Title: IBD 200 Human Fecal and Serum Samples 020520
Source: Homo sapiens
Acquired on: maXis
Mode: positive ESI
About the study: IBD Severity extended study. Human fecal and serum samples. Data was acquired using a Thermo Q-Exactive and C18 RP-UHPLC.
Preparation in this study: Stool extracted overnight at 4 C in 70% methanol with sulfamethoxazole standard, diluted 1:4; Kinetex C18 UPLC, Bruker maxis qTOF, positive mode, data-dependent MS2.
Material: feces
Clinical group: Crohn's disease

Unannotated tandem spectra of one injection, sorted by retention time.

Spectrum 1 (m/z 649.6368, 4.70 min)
mass/charge	int
73.027	5.5
80.053	10.7
87.043	12.2
89.059	57.0
102.066	24.8
117.090	7.3
124.079	38.7
131.069	6.8
133.085	100.0
144.076	22.1
146.093	20.8
155.097	21.2
166.089	22.6
168.106	11.7
175.094	5.9
177.111	59.9
188.102	15.3
199.124	7.8
210.115	9.7
221.137	18.1
232.129	8.8
265.164	6.2

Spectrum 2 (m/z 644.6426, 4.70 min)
mass/charge	int
73.028	5.9
80.053	10.1
87.043	9.6
89.058	42.8
102.066	28.7
117.090	6.1
124.079	35.3
131.068	6.8
133.084	100.0
134.088	4.9
144.075	9.7
146.092	22.9
155.098	24.8
166.089	7.8
168.106	10.0
175.095	5.3
177.111	55.4
188.101	7.4
190.119	5.6
199.124	11.1
221.137	19.8
265.163	5.3

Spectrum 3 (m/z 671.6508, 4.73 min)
mass/charge	int
73.029	6.4
80.055	8.2
87.045	11.5
89.061	54.7
102.069	24.8
117.093	8.5
124.082	37.5
131.073	6.7
133.088	100.0
134.091	6.5
144.079	18.1
146.096	23.3
155.102	26.2
166.092	21.0
168.110	8.4
175.099	7.0
177.116	64.6
188.107	13.9
199.130	14.1
210.121	7.1
221.143	15.8
265.168	6.2

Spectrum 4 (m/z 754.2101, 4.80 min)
mass/charge	int
80.056	6.5
87.046	11.6
89.061	36.2
102.070	22.3
117.093	11.0
124.083	29.7
131.073	7.1
133.089	100.0
134.092	4.6
146.097	23.1
155.103	28.0
168.111	13.7
175.101	9.4
177.116	66.8
190.124	8.7
199.130	19.4
212.139	4.7
221.144	27.0
243.159	9.0
265.172	10.9
309.199	5.3
353.227	4.7

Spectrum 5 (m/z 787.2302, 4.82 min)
mass/charge	int
87.043	13.5
89.059	45.8
102.066	19.3
113.059	5.3
117.089	10.0
124.079	30.5
131.069	9.7
133.085	100.0
146.092	27.2
155.098	27.2
166.089	5.5
168.106	14.9
175.095	7.3
177.111	73.1
190.119	9.9
199.125	23.2
219.121	5.9
221.137	30.6
243.151	13.3
265.164	13.8
309.191	5.2
353.217	5.6

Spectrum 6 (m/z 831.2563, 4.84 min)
mass/charge	int
87.042	12.8
89.058	41.8
102.066	14.7
117.089	11.7
124.079	24.0
131.068	10.6
133.084	100.0
146.092	22.9
155.097	26.1
161.115	7.0
168.105	17.0
175.094	12.2
177.110	80.5
190.117	10.5
199.123	26.5
212.131	7.5
219.121	6.9
221.136	41.8
243.148	17.2
265.163	19.3
309.188	11.3
353.213	8.4

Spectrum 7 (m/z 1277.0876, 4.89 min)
mass/charge	int
89.058	21.9
117.088	15.0
131.068	16.4
133.083	53.3
175.095	17.1
177.108	73.1
221.135	37.6
265.162	36.5
309.188	27.0
353.214	20.6
397.237	21.8
441.264	14.6
529.314	18.8
617.365	17.8
705.416	12.6
749.447	17.8
1273.415	12.8
1273.762	18.9
1274.420	17.3
1274.736	69.2
1275.071	100.0
1275.422	94.6

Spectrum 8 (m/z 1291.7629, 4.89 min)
mass/charge	int
133.083	19.1
177.109	13.8
221.132	9.1
265.158	8.6
309.192	5.3
353.213	5.0
397.238	5.6
441.260	5.0
485.292	6.2
573.345	8.1
617.363	3.8
661.392	4.4
837.495	3.6
1269.427	3.8
1269.731	4.7
1270.408	3.7
1288.101	5.1
1288.438	4.4
1289.414	21.3
1289.754	41.0
1290.088	31.3
1291.744	100.0

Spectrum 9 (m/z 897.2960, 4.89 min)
mass/charge	int
87.042	10.9
89.058	44.0
102.065	9.4
117.088	15.6
124.078	18.8
131.067	9.8
133.083	100.0
146.091	22.7
155.096	19.4
168.103	16.6
175.093	13.5
177.109	82.5
188.100	7.1
190.114	10.9
199.122	29.3
219.120	7.2
221.134	46.9
243.147	23.4
265.160	29.5
309.186	15.2
353.212	8.7
441.263	8.8

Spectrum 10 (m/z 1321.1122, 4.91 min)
mass/charge	int
89.054	44.5
117.081	32.2
133.079	86.7
177.101	67.8
221.126	37.2
263.132	24.9
265.149	56.8
289.149	25.4
309.176	37.5
353.200	52.5
375.185	27.1
397.226	27.4
441.249	35.4
485.273	39.7
573.336	22.6
617.337	22.9
628.325	23.1
661.369	28.4
705.386	20.8
1318.709	48.8
1319.061	37.7
1319.380	100.0

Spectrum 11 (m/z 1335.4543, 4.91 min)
mass/charge	int
118.079	22.2
133.078	71.2
177.103	30.5
221.126	20.5
265.149	68.4
309.175	40.9
353.201	31.8
397.227	18.0
441.255	17.4
481.252	16.3
486.276	19.3
496.259	16.1
529.302	17.6
562.297	17.2
573.321	26.3
661.369	22.9
913.027	15.9
926.523	15.9
1014.561	16.5
1332.395	16.5
1333.358	19.3
1333.725	100.0

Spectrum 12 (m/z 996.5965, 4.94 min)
mass/charge	int
87.039	15.9
89.054	42.7
117.084	21.3
131.063	13.2
133.078	94.2
155.091	16.6
168.098	24.4
175.088	15.2
177.102	100.0
188.093	18.7
190.109	12.6
199.114	29.8
210.103	14.6
221.127	61.9
232.116	12.6
243.138	23.0
254.129	15.9
265.150	34.7
309.174	25.4
353.198	15.3
441.247	12.2
529.297	11.6

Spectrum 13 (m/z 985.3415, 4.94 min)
mass/charge	int
89.054	34.5
117.083	17.7
124.075	10.5
133.079	100.0
146.085	12.9
168.097	12.6
175.086	13.3
177.103	95.6
188.092	11.7
190.110	12.4
199.116	17.2
210.106	11.5
221.127	42.3
232.119	18.0
234.131	12.3
243.138	32.7
254.129	12.7
263.134	14.7
265.150	45.1
309.179	19.7
353.197	16.0
441.243	12.3

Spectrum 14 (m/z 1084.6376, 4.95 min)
mass/charge	int
87.039	16.1
89.055	30.2
117.088	18.7
131.065	17.2
133.079	100.0
155.093	18.5
175.090	10.9
177.106	72.5
190.115	11.1
199.119	19.9
201.111	9.0
221.130	36.4
243.141	12.1
254.138	16.1
263.139	8.6
265.154	32.6
287.167	14.0
309.179	20.3
310.180	8.7
353.205	11.3
441.252	17.9
661.378	10.8

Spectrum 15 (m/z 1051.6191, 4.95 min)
mass/charge	int
87.041	11.2
89.056	37.1
113.053	10.2
117.087	14.9
131.065	20.0
133.081	100.0
161.110	10.6
168.100	15.0
175.090	14.3
177.105	56.0
188.098	11.0
199.119	17.8
219.112	9.9
221.132	33.6
232.121	14.7
243.143	16.0
254.133	8.5
265.155	23.1
276.146	9.6
309.183	12.6
441.253	12.3
661.372	9.8

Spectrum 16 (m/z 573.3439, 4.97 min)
mass/charge	int
73.026	23.5
80.052	24.0
87.041	18.6
89.057	81.6
102.065	49.8
117.088	6.0
124.077	49.3
131.066	7.0
133.082	100.0
134.085	6.2
144.073	20.7
146.090	25.8
155.095	12.4
166.086	15.9
168.103	8.8
177.108	42.0
178.112	4.3
188.099	11.1
199.120	4.4
210.112	6.2
221.133	9.8
232.125	6.2

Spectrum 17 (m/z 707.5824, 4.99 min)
mass/charge	int
87.042	12.6
89.057	57.0
102.065	25.9
117.087	9.8
124.077	40.8
131.067	9.9
133.082	100.0
144.073	17.6
146.090	28.6
155.095	21.3
166.087	23.8
168.103	10.5
175.092	8.1
177.108	63.2
188.099	21.9
190.116	11.6
199.121	14.7
210.112	12.8
221.134	29.6
232.126	15.9
254.139	12.6
265.159	10.1

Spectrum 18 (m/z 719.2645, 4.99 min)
mass/charge	int
73.026	9.7
80.052	11.9
87.041	8.3
89.057	78.7
102.065	37.1
117.089	12.2
124.078	35.3
131.067	8.5
133.082	100.0
144.073	22.3
146.090	14.4
155.095	10.4
166.086	21.7
168.103	8.3
175.091	5.4
177.108	46.7
188.098	14.7
210.112	8.5
221.134	14.3
232.125	6.0
254.138	7.4
265.153	5.9

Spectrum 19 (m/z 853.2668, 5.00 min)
mass/charge	int
73.062	9.0
87.041	15.9
89.057	37.6
102.064	18.2
113.055	11.4
117.088	15.8
124.077	25.4
131.067	9.1
133.082	100.0
146.090	30.6
155.095	27.8
168.103	14.7
175.093	8.8
177.107	98.6
199.120	15.7
210.113	8.6
212.130	10.5
219.115	15.0
221.132	43.0
243.145	13.6
265.159	20.4
309.182	9.9

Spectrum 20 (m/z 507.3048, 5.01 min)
mass/charge	int
73.026	31.7
80.052	29.0
87.042	8.4
89.056	55.3
102.064	61.1
124.076	35.9
133.081	100.0
137.055	8.9
144.074	9.1
146.090	25.5
166.085	28.4
168.104	9.8
175.086	15.5
177.107	48.0
188.097	7.7
196.084	6.4
199.090	6.4
210.110	9.8
221.133	15.8
225.105	8.4
481.248	7.3
505.329	7.5

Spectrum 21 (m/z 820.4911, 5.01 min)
mass/charge	int
89.057	41.2
102.064	17.0
124.077	22.4
131.066	8.6
133.082	100.0
144.071	9.7
146.093	19.4
155.094	10.8
166.086	17.2
168.104	21.6
175.090	14.6
177.108	58.2
188.099	20.3
199.120	18.6
210.110	11.4
212.129	10.2
219.117	9.3
221.131	19.5
232.122	8.3
265.158	14.5
353.205	10.2
397.238	8.5

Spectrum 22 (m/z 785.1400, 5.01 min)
mass/charge	int
87.041	8.7
89.056	43.4
102.064	12.6
117.087	9.8
124.077	20.6
131.068	9.7
133.082	100.0
144.073	17.6
146.090	21.5
155.096	22.7
166.086	19.6
168.102	21.3
177.107	71.0
188.098	14.6
190.115	8.2
199.120	10.7
210.111	10.9
212.126	9.6
221.132	27.5
232.123	9.0
254.134	7.7
265.156	6.9

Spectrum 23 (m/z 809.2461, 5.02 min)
mass/charge	int
87.041	15.1
89.057	57.7
102.066	9.6
117.088	11.8
124.076	41.7
133.082	100.0
144.072	13.6
146.089	30.9
155.096	13.0
161.111	9.7
168.103	17.0
177.108	75.5
178.111	10.0
190.115	15.6
199.121	22.1
221.132	42.8
232.127	12.9
243.146	12.9
254.138	9.2
265.157	25.1
309.184	12.6
371.223	9.1

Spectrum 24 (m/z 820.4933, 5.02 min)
mass/charge	int
87.042	9.9
89.057	46.7
102.064	13.7
117.087	30.7
124.077	19.9
131.066	13.7
133.082	92.2
144.073	14.6
146.089	25.3
155.094	16.8
161.116	10.5
168.101	19.1
175.090	15.1
177.107	100.0
188.100	13.8
199.119	19.6
201.104	9.7
210.109	18.6
219.115	19.3
221.130	23.1
265.154	17.4
353.209	13.3

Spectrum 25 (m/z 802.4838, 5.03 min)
mass/charge	int
87.042	12.1
89.057	46.3
102.066	14.6
117.088	9.8
124.078	32.6
133.081	100.0
144.074	18.7
146.089	18.8
155.094	10.1
166.086	17.8
168.104	19.6
177.107	64.5
188.096	15.3
199.119	18.8
210.112	22.3
221.131	30.5
232.125	11.1
254.139	12.2
265.156	17.2
279.810	10.2
309.180	14.1
353.204	12.0

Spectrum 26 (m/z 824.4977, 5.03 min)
mass/charge	int
87.042	10.1
89.056	33.0
102.067	10.2
113.057	12.5
124.077	21.1
133.082	100.0
134.086	11.1
146.090	28.9
155.095	17.5
161.112	10.1
166.085	24.6
168.107	17.3
177.108	95.0
178.111	13.0
188.096	21.5
190.115	11.4
199.120	28.7
210.112	14.8
221.132	30.1
243.144	21.2
254.135	13.3
265.158	18.8

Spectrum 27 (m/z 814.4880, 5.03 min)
mass/charge	int
80.052	7.7
89.058	44.6
102.064	7.2
117.089	7.7
124.077	28.3
133.082	100.0
134.084	9.6
144.073	15.3
146.092	19.8
155.095	21.8
166.085	13.7
177.108	75.1
178.112	7.5
188.098	9.4
199.120	12.7
210.115	9.1
221.133	32.7
243.143	8.5
265.154	18.0
287.173	7.3
309.178	10.3
353.214	9.0

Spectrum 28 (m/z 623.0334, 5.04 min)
mass/charge	int
73.027	15.8
80.053	15.0
87.041	14.3
89.058	64.2
102.065	37.4
117.089	6.2
124.078	46.0
131.068	8.8
133.083	100.0
134.087	6.1
144.074	18.8
146.091	26.8
155.096	14.3
166.087	18.9
168.103	9.0
177.109	51.5
188.100	14.7
210.112	8.0
221.135	17.3
232.125	8.0
265.161	6.1
623.027	52.6

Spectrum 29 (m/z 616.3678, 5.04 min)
mass/charge	int
73.027	9.5
80.053	16.7
87.042	11.1
89.058	57.5
102.065	35.2
124.078	47.6
131.068	7.3
133.083	100.0
134.087	8.6
144.074	21.9
146.091	27.7
155.096	22.0
166.087	27.2
168.103	13.9
177.109	59.8
188.100	19.5
199.122	8.1
210.113	14.2
221.136	19.6
232.125	7.5
254.139	8.0
613.337	7.1

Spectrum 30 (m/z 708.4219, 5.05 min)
mass/charge	int
80.052	8.1
87.042	14.4
89.057	45.9
102.065	25.2
117.088	12.5
124.078	37.9
131.067	7.4
133.083	100.0
144.073	19.9
146.091	29.1
155.096	15.6
166.087	23.0
168.104	16.7
175.093	6.6
177.109	53.9
188.101	13.9
199.122	11.7
210.113	11.6
221.134	18.9
232.126	8.8
254.138	8.1
265.160	9.5

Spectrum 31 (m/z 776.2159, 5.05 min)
mass/charge	int
73.063	9.8
80.053	10.5
87.043	9.9
89.057	53.9
102.064	11.6
117.087	10.0
124.078	33.2
133.083	76.9
144.074	12.3
146.091	20.6
155.094	9.5
166.087	26.8
168.104	21.9
177.109	100.0
188.101	25.1
190.115	16.3
199.122	28.1
210.110	12.7
221.134	46.6
243.149	13.7
254.137	13.6
265.157	16.5

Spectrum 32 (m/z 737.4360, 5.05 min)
mass/charge	int
87.043	9.5
89.057	45.0
102.065	24.7
117.089	9.6
124.078	34.3
133.083	100.0
144.073	21.6
146.091	32.3
155.096	22.5
166.088	17.9
168.104	17.3
175.092	11.6
177.109	75.8
188.100	15.2
190.118	9.6
199.121	10.6
210.113	15.6
221.135	32.2
232.126	15.8
243.147	15.7
254.136	11.0
265.161	10.9

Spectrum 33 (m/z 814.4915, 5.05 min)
mass/charge	int
87.043	13.7
89.058	36.7
102.065	8.5
117.088	11.7
124.079	28.6
131.067	7.7
133.083	100.0
144.075	10.7
146.091	16.8
166.086	20.3
168.103	22.1
177.109	52.2
188.100	18.6
190.116	12.9
193.109	8.9
199.123	15.2
221.134	25.5
232.127	13.1
243.146	8.9
265.164	23.1
276.151	8.8
353.208	8.4

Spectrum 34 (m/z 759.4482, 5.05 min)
mass/charge	int
80.052	8.5
89.058	45.5
102.064	25.1
117.090	10.9
124.078	18.0
131.066	9.2
133.083	100.0
144.074	15.1
146.090	25.9
155.096	21.6
166.088	16.7
168.103	18.4
175.093	12.0
177.109	58.6
188.101	22.6
199.123	13.8
210.111	13.6
221.135	23.5
232.125	14.1
243.148	12.6
254.137	20.9
265.161	8.3

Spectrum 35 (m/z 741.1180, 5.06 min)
mass/charge	int
87.042	10.8
89.057	53.3
102.065	29.6
117.089	11.1
124.078	47.9
133.083	100.0
144.074	20.7
146.090	29.8
155.095	17.1
166.086	21.4
168.103	17.3
175.095	9.3
177.109	56.6
188.099	18.4
190.117	12.0
199.122	14.2
210.113	19.1
221.135	37.1
232.126	14.0
243.148	8.5
254.140	11.6
265.159	13.1

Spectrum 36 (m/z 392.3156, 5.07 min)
mass/charge	int
81.068	32.0
93.067	30.4
95.083	47.0
105.067	34.9
107.083	51.0
109.099	55.6
119.083	42.8
121.099	53.9
133.099	50.8
135.114	67.6
145.098	24.4
147.114	69.6
149.129	42.7
161.130	45.8
163.145	26.0
175.145	28.3
201.161	28.7
215.175	44.8
247.166	34.5
261.181	28.4
357.275	100.0
374.301	35.7

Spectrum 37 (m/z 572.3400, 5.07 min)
mass/charge	int
73.027	17.5
80.052	23.7
87.042	12.8
89.057	58.9
102.065	40.0
117.088	6.5
124.077	47.9
131.067	5.5
133.083	100.0
134.086	9.8
144.074	20.6
146.091	21.1
155.096	16.3
166.086	19.5
168.105	10.5
177.109	53.9
188.101	12.9
210.112	11.5
221.133	14.3
232.125	6.8
254.137	5.4
265.159	6.4

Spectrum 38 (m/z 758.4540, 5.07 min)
mass/charge	int
80.053	10.8
87.041	17.2
89.057	60.8
102.065	23.5
117.088	10.0
124.078	32.1
133.083	100.0
144.074	18.3
146.091	25.4
155.095	14.5
166.087	23.7
168.104	20.2
175.092	9.8
177.108	69.6
188.099	13.9
190.116	10.5
199.121	13.0
210.111	14.1
221.136	22.9
232.126	10.5
243.147	10.5
374.304	12.2

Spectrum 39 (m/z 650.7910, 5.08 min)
mass/charge	int
73.027	8.4
80.053	14.8
87.042	11.4
89.058	57.7
102.065	30.0
117.088	8.7
124.078	42.5
131.067	8.5
133.083	100.0
144.074	22.3
146.091	28.0
155.096	18.5
166.086	23.0
168.105	12.6
175.092	8.1
177.109	58.0
188.100	16.1
199.122	10.5
210.113	13.6
221.135	18.3
232.124	8.8
265.160	5.9

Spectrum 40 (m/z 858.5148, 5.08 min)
mass/charge	int
87.042	8.2
89.057	23.0
90.062	8.2
102.064	14.1
117.087	11.2
124.078	19.8
131.066	16.6
133.083	100.0
144.075	11.3
146.090	15.4
155.095	17.0
166.085	19.4
168.104	13.3
177.109	70.9
178.112	10.1
188.098	9.2
190.116	13.0
199.123	13.7
221.134	30.6
265.160	26.8
309.183	10.5
392.310	19.4

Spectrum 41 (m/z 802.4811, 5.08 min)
mass/charge	int
87.041	12.3
89.058	58.7
102.066	13.8
117.088	15.7
124.077	19.2
131.067	10.5
133.082	100.0
144.075	11.5
146.091	21.1
155.095	18.8
166.087	17.0
168.102	22.0
175.092	11.0
177.109	63.5
188.101	14.2
199.122	22.4
210.112	16.9
221.135	27.4
232.123	11.9
243.148	13.0
265.161	8.8
392.307	10.6

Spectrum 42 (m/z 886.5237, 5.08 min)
mass/charge	int
87.043	14.0
89.057	52.7
102.065	22.3
117.088	16.5
124.079	31.3
133.083	100.0
144.075	10.1
146.091	18.8
155.097	15.3
166.087	21.0
168.103	13.6
175.094	12.5
177.109	84.3
188.102	10.3
190.115	10.3
199.121	23.7
210.114	12.6
221.134	42.1
265.161	26.7
353.211	9.1
392.315	11.6
397.246	10.1

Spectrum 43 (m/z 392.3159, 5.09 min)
mass/charge	int
81.068	47.2
93.068	36.4
95.083	52.9
105.067	45.3
107.083	50.1
109.099	65.9
119.083	51.9
121.099	48.7
133.098	69.8
135.114	51.2
147.114	63.9
149.129	48.5
159.114	30.0
161.130	62.5
163.146	24.4
175.144	28.7
201.161	34.2
215.176	37.5
247.166	35.0
261.180	25.0
357.275	100.0
374.301	36.8

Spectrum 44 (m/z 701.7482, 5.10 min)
mass/charge	int
73.027	6.3
80.053	14.5
87.042	11.2
89.057	47.7
102.065	29.2
117.088	9.1
124.078	36.6
131.068	6.8
133.083	100.0
144.074	11.6
146.091	26.2
155.095	17.3
166.087	21.4
168.105	14.1
177.109	55.0
188.100	11.4
199.121	13.4
210.114	12.7
221.134	16.6
232.124	7.6
254.137	8.1
265.162	7.5

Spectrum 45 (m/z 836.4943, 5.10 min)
mass/charge	int
87.042	14.3
89.058	37.3
102.064	14.0
117.089	18.9
124.078	24.9
133.083	100.0
134.088	10.2
144.074	12.7
146.091	12.9
155.096	29.2
166.087	15.4
168.103	22.0
177.109	62.9
190.116	11.9
199.122	22.5
210.114	14.1
219.118	7.8
221.133	35.6
234.140	8.0
243.149	9.1
254.137	10.0
265.161	10.6

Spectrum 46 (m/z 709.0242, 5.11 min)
mass/charge	int
73.027	11.9
80.053	10.2
87.042	12.2
89.058	47.9
102.066	25.8
117.089	8.9
124.079	39.0
133.084	100.0
144.075	22.1
146.092	23.0
155.098	14.1
166.088	21.7
168.105	11.2
177.110	51.0
178.114	7.8
188.101	12.4
190.118	6.4
199.124	10.1
210.115	8.3
221.135	15.1
232.127	8.0
265.161	7.3

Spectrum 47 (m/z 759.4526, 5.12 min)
mass/charge	int
87.043	13.3
89.058	35.0
102.065	26.9
117.090	8.0
124.079	32.0
131.069	9.2
133.084	100.0
134.088	9.0
144.075	9.9
146.092	28.6
155.097	16.5
166.089	12.9
168.105	18.0
175.095	8.4
177.111	63.8
188.101	17.1
199.124	15.1
210.115	14.4
221.136	21.5
232.130	13.2
243.150	9.4
265.158	9.2

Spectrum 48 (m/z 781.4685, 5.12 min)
mass/charge	int
87.043	11.0
89.058	52.1
102.066	21.9
124.079	30.0
133.084	100.0
134.087	9.1
144.075	15.4
146.092	18.7
155.097	30.6
166.088	17.1
168.105	16.5
175.094	11.5
177.111	52.5
188.102	18.8
199.122	13.3
210.114	15.2
219.120	9.5
221.138	31.5
232.127	16.5
254.141	15.7
265.163	10.1
309.186	10.6

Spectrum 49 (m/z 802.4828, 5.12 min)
mass/charge	int
87.043	13.9
89.058	43.2
102.065	16.2
117.090	17.6
124.079	38.7
131.067	12.6
133.084	100.0
144.075	19.3
146.092	39.3
155.096	13.9
161.116	11.1
166.089	16.3
168.104	18.7
177.110	83.7
188.100	16.5
190.120	14.8
199.121	19.3
210.115	19.5
221.138	32.1
243.149	18.5
265.163	22.1
353.211	12.8

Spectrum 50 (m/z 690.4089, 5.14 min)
mass/charge	int
73.027	17.2
80.054	12.5
87.043	19.4
89.058	74.0
102.066	39.9
117.090	12.2
124.079	45.7
131.069	13.0
133.084	100.0
144.075	21.1
146.092	31.8
155.097	16.0
166.088	20.5
168.104	13.6
175.094	9.0
177.110	59.2
188.102	14.9
190.117	7.5
199.123	9.1
210.114	13.8
221.135	17.5
232.126	9.3

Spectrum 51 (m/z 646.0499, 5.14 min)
mass/charge	int
73.027	8.0
80.053	15.1
87.042	12.6
89.058	62.2
102.066	35.4
124.079	41.2
131.067	8.9
133.084	100.0
134.089	6.4
144.075	20.9
146.092	31.7
155.097	18.4
166.088	19.9
168.104	9.8
175.093	8.0
177.110	63.2
188.101	16.1
199.123	9.8
210.114	13.9
221.136	18.9
232.128	8.0
254.139	7.4

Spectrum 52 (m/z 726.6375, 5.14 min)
mass/charge	int
73.027	13.7
80.053	20.2
87.043	16.5
89.058	63.0
102.066	27.0
113.056	5.7
124.078	36.9
131.067	7.4
133.084	100.0
144.074	7.1
146.093	24.4
155.095	10.2
166.088	22.4
168.106	6.7
175.093	6.3
177.111	34.2
188.103	14.3
190.118	7.2
210.114	9.7
221.135	13.6
232.129	11.2
276.155	8.0

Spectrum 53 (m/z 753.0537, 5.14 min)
mass/charge	int
80.053	8.9
87.043	8.8
89.058	39.9
102.066	18.2
117.089	7.0
124.079	25.5
133.084	100.0
144.075	9.9
146.091	19.0
155.097	15.4
166.087	10.3
168.103	13.5
177.110	47.2
188.102	10.0
190.118	6.1
199.124	7.9
210.115	10.5
219.121	8.1
221.136	30.1
243.150	6.5
254.142	6.8
265.161	9.0

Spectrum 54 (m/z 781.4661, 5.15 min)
mass/charge	int
87.043	10.0
89.058	41.4
102.066	10.8
113.057	11.0
117.090	10.6
124.077	25.4
131.069	16.5
133.084	100.0
144.074	13.5
146.092	29.3
155.098	13.6
166.088	20.9
168.105	13.1
177.110	60.4
188.102	16.0
199.123	15.4
210.112	10.0
212.131	11.3
219.118	11.1
221.136	28.7
232.129	14.8
309.187	10.8

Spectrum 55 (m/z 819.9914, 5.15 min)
mass/charge	int
73.027	18.6
80.052	20.0
87.043	17.2
88.047	7.7
89.059	72.9
102.067	30.3
115.072	9.2
117.090	15.3
124.079	49.6
133.084	100.0
144.077	9.4
146.092	27.7
155.098	12.2
166.086	11.4
175.094	9.0
177.113	20.6
188.097	11.1
190.116	9.6
197.076	11.6
199.122	8.8
210.116	9.2
221.138	17.2

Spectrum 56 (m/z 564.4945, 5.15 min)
mass/charge	int
58.041	5.3
73.027	17.3
80.052	20.6
87.043	12.9
89.058	56.4
102.066	53.3
124.079	54.5
131.069	9.2
133.084	100.0
144.075	31.5
146.091	24.6
155.098	14.7
166.088	20.4
168.105	11.9
175.094	7.4
177.110	50.9
188.100	19.5
190.116	7.1
199.122	6.4
210.113	16.5
212.133	6.4
221.139	16.1

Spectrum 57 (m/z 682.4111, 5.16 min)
mass/charge	int
73.027	7.9
80.052	8.5
89.058	51.8
102.066	38.3
117.089	9.6
124.079	55.1
133.084	100.0
144.075	17.1
146.093	29.9
155.097	23.9
166.088	18.4
168.105	11.3
175.093	7.2
177.110	61.4
188.102	21.8
190.117	9.1
199.125	12.1
210.115	11.2
221.136	21.1
232.127	11.0
254.142	11.2
265.161	7.5

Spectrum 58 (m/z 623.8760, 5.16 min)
mass/charge	int
89.058	9.7
102.066	4.9
124.079	3.5
133.084	11.1
177.110	3.9
477.989	3.5
540.005	10.4
558.017	3.0
622.028	100.0

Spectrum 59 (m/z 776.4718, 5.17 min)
mass/charge	int
87.042	15.0
89.058	56.0
102.065	17.6
117.090	19.6
124.080	32.2
133.084	100.0
144.073	15.3
146.091	30.9
155.096	15.4
166.088	15.3
168.104	18.8
175.095	8.4
177.110	88.5
178.116	8.5
188.102	21.9
190.118	12.8
199.124	19.9
210.112	15.9
221.135	32.3
232.127	11.6
245.136	11.3
265.161	16.1

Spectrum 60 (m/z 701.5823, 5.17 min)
mass/charge	int
87.043	10.8
89.058	44.4
102.066	28.2
117.090	11.7
124.078	48.0
133.085	100.0
134.087	9.7
144.075	20.3
146.092	44.5
155.099	24.4
166.089	20.2
168.105	20.8
177.111	69.8
178.115	7.3
188.102	15.3
190.119	9.5
199.124	13.7
210.116	10.4
221.138	26.4
232.129	11.2
254.140	9.8
265.162	8.4

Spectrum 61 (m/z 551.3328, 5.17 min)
mass/charge	int
73.027	10.3
80.052	29.1
87.042	14.5
89.058	77.2
102.065	47.4
111.070	9.9
124.080	64.3
133.084	100.0
144.075	37.1
146.091	25.3
155.097	18.0
166.088	13.4
168.105	10.5
177.110	50.0
188.102	15.3
210.112	13.0
221.139	9.4
232.129	11.1
254.138	11.1
509.190	14.4
527.195	34.3
528.203	10.1

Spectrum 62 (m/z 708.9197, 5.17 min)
mass/charge	int
73.027	20.3
80.054	25.3
87.043	21.5
89.058	91.9
102.066	34.2
111.073	7.4
113.057	7.8
117.087	8.1
124.079	37.3
133.084	100.0
144.074	23.6
146.091	31.8
155.096	15.9
166.087	22.5
168.106	15.7
175.096	7.6
177.110	54.8
188.100	14.0
210.115	14.6
221.137	12.6
254.143	8.9
265.158	8.0

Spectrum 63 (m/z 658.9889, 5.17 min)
mass/charge	int
73.027	8.0
80.053	12.7
87.042	6.8
89.058	53.9
102.066	33.6
117.090	6.5
124.078	37.9
131.068	6.1
133.084	100.0
144.075	16.4
146.092	22.9
155.097	16.9
166.087	22.2
168.106	9.6
177.110	54.0
188.101	15.7
199.123	13.5
210.114	11.5
221.136	15.3
232.127	8.3
254.140	6.9
265.164	6.3
